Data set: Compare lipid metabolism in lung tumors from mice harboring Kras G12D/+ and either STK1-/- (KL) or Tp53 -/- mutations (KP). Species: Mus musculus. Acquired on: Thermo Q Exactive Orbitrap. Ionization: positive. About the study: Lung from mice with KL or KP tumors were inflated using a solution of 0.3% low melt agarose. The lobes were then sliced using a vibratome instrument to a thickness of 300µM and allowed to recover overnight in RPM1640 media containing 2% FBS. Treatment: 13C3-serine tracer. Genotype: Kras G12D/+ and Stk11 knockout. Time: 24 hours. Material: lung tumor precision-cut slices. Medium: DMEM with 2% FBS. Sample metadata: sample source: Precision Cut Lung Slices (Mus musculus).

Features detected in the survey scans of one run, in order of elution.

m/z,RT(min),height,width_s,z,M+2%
867.773,16.20,7.4e5,13,-,-
872.710,16.21,5.6e6,19,1,15
869.699,16.21,4.2e6,19,1,21
1684.525,16.21,2.7e6,14,-,-
893.801,16.21,2.2e6,19,-,-
1679.507,16.21,1.5e6,14,-,-
907.774,16.21,1.2e6,19,-,-
810.756,16.21,9.8e5,12,-,-
812.733,16.21,7.0e5,8,1,-
1695.557,16.21,6.4e5,2,-,-
1687.473,16.21,2.5e6,13,1,62
662.672,16.21,1.4e6,6,1,-
931.772,16.21,1.3e6,25,-,-
813.766,16.23,8.1e5,15,-,-
1033.899,16.24,1.4e6,40,-,-
1766.523,16.24,6.6e5,10,-,-
931.786,16.25,1.1e6,10,-,-
518.369,16.25,7.8e5,4,-,-
678.676,16.26,7.0e6,8,1,-
660.665,16.26,6.3e6,7,1,-
622.649,16.26,8.3e5,7,-,-
985.880,16.26,7.6e5,38,1,59
981.847,16.26,7.6e5,18,-,-
570.524,16.28,2.0e6,6,1,-
934.734,16.28,1.4e6,15,1,-
553.498,16.28,8.8e5,5,1,-
671.503,16.29,1.1e6,15,1,24
819.779,16.29,9.1e5,19,1,-
933.772,16.29,6.7e5,6,-,-
979.843,16.30,3.2e6,38,1,-
933.731,16.31,2.4e6,14,-,-
566.550,16.31,6.9e5,29,-,-
630.618,16.33,9.8e5,18,1,-
936.801,16.34,2.1e6,22,-,-
746.665,16.34,8.0e5,8,1,-
840.819,16.35,1.1e6,26,-,-
960.829,16.35,8.7e5,14,1,-
909.786,16.35,7.5e5,14,-,-
603.535,16.35,9.6e5,33,-,-
917.872,16.36,7.3e5,9,-,-
914.778,16.37,6.8e5,16,-,-
563.540,16.38,3.2e6,38,1,-
958.822,16.38,3.0e6,19,1,-
839.817,16.38,2.1e6,30,-,-
939.812,16.38,1.9e6,19,-,-
937.806,16.38,1.5e6,23,1,-
1048.834,16.38,6.8e5,18,-,-
911.854,16.39,9.9e5,16,-,-
913.796,16.40,3.1e6,18,1,-
875.731,16.41,1.7e6,13,-,-
917.848,16.41,1.2e6,17,-,-
589.516,16.41,9.6e5,6,-,-
1003.834,16.42,1.0e6,21,-,-
838.751,16.43,1.1e6,6,1,-
919.879,16.43,6.2e5,30,1,-
880.815,16.43,6.1e5,5,-,-
874.727,16.44,2.8e6,14,-,-
921.862,16.44,1.0e6,14,1,-
998.817,16.45,4.6e6,42,-,-
1000.824,16.45,1.6e6,17,-,-
915.778,16.45,1.5e6,21,-,-
920.857,16.45,8.2e5,12,-,-
977.832,16.46,1.9e6,3,-,-
862.750,16.46,1.6e6,10,-,-
685.617,16.46,1.5e6,13,-,-
918.852,16.46,9.2e5,17,-,-
927.880,16.46,6.4e5,13,-,-
916.843,16.47,1.8e6,15,-,-
1002.829,16.47,1.7e6,25,-,-
954.820,16.48,5.1e6,18,1,-
923.869,16.48,1.1e6,16,-,-
916.781,16.48,1.0e6,20,1,-
915.807,16.48,8.2e5,11,-,-
1471.037,16.48,6.4e5,14,1,-
1024.833,16.49,9.2e5,13,-,-
956.766,16.50,4.4e6,19,1,-
537.524,16.50,3.1e6,30,1,11
923.727,16.50,2.5e6,20,-,-
919.855,16.50,1.0e6,9,-,-
602.523,16.50,6.8e5,7,-,-
913.833,16.51,7.6e6,26,1,48
684.613,16.51,3.3e6,15,-,-
1001.826,16.51,3.0e6,42,-,-
863.748,16.51,2.1e6,20,1,-
913.764,16.51,1.6e6,26,-,-
982.822,16.51,1.0e6,13,-,-
925.872,16.51,8.9e5,14,-,-
909.761,16.51,8.6e5,18,-,-
924.870,16.51,7.9e5,20,-,-
837.738,16.51,6.7e5,8,-,-
939.784,16.52,7.7e5,24,-,-
931.806,16.53,2.4e6,17,-,-
932.807,16.53,2.3e6,34,-,-
884.771,16.53,1.2e6,18,-,-
972.743,16.53,9.6e5,12,-,-
635.597,16.54,6.6e5,9,-,-
922.725,16.55,3.9e6,23,-,-
919.715,16.55,3.0e6,30,-,-
940.811,16.55,1.6e6,31,1,42
914.763,16.55,9.8e5,27,-,-
